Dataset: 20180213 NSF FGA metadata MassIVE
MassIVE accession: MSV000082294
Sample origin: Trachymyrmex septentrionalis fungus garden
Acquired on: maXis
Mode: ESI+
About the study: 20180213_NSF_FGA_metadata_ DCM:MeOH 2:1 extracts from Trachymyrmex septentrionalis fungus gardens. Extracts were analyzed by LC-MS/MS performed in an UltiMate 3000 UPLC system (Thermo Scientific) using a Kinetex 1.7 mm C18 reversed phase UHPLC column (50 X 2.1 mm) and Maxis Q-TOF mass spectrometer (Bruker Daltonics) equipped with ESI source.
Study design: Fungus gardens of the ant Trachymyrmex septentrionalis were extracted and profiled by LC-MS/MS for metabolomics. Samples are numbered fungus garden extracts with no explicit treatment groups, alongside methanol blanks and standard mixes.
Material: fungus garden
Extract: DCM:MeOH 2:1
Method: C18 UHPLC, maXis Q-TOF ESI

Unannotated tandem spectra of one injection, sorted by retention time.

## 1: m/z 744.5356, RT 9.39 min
97.1197/109
251.0872/101
290.1321/96
308.1494/122
334.1580/108
632.3948/116
633.4177/183
688.5032/100
742.5202/250
744.5367/1000

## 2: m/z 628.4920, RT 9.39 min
121.0642/109
139.0745/254
167.0695/138
177.0884/215
181.0550/96
185.0793/199
193.1194/97
195.0645/210
213.0752/1000
214.0780/142

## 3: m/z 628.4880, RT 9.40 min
139.0750/108
167.0671/149
177.0509/95
185.0816/78
193.0507/231
193.1209/82
195.0674/195
211.0604/74
213.0754/1000
214.0768/193

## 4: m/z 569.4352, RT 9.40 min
149.0561/165
157.0989/438
167.0677/208
213.0731/1000
215.0757/162
219.1741/236
251.1425/240
363.2758/617
364.2693/160
569.4272/693

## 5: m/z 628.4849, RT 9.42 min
121.0637/117
149.0591/77
167.0722/98
177.0535/184
177.0877/57
193.0479/383
195.0654/307
213.0748/1000
214.0763/241
231.0863/59

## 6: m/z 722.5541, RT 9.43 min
217.1417/119
234.1477/160
244.1328/77
262.1430/184
280.1561/72
290.1344/111
306.1363/99
308.1475/1000
309.1517/198
666.5417/89

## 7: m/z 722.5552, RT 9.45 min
150.0887/84
216.1368/166
234.1490/165
244.1319/111
262.1445/351
272.1240/111
280.1509/88
290.1389/337
308.1475/1000
309.1533/182

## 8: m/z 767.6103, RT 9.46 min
246.1525/117
272.1255/159
280.1526/259
281.1577/117
290.1373/276
306.1458/156
308.1502/1000
355.1415/123
587.5189/113
767.6138/383

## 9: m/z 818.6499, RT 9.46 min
167.0641/119
288.1252/99
372.2580/106
464.2661/141
548.3889/115
594.4053/138
663.5492/99
706.5260/345
707.5256/187
818.6483/1000

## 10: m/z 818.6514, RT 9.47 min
128.0336/76
380.1991/77
389.2080/126
400.9908/74
445.2889/80
465.2675/74
530.3688/89
550.3885/74
706.5270/189
818.6450/1000

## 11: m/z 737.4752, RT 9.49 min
262.1407/43
279.1267/19
280.2694/18
290.1309/21
308.1458/95
575.4302/36
576.4332/17
735.4323/23
735.4686/16
737.4724/1000

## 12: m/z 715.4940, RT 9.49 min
173.1325/1000
174.1361/220
185.1348/98
241.1902/81
255.2062/175
256.2124/84
265.1885/116
273.1906/155
327.2306/419
328.2215/68
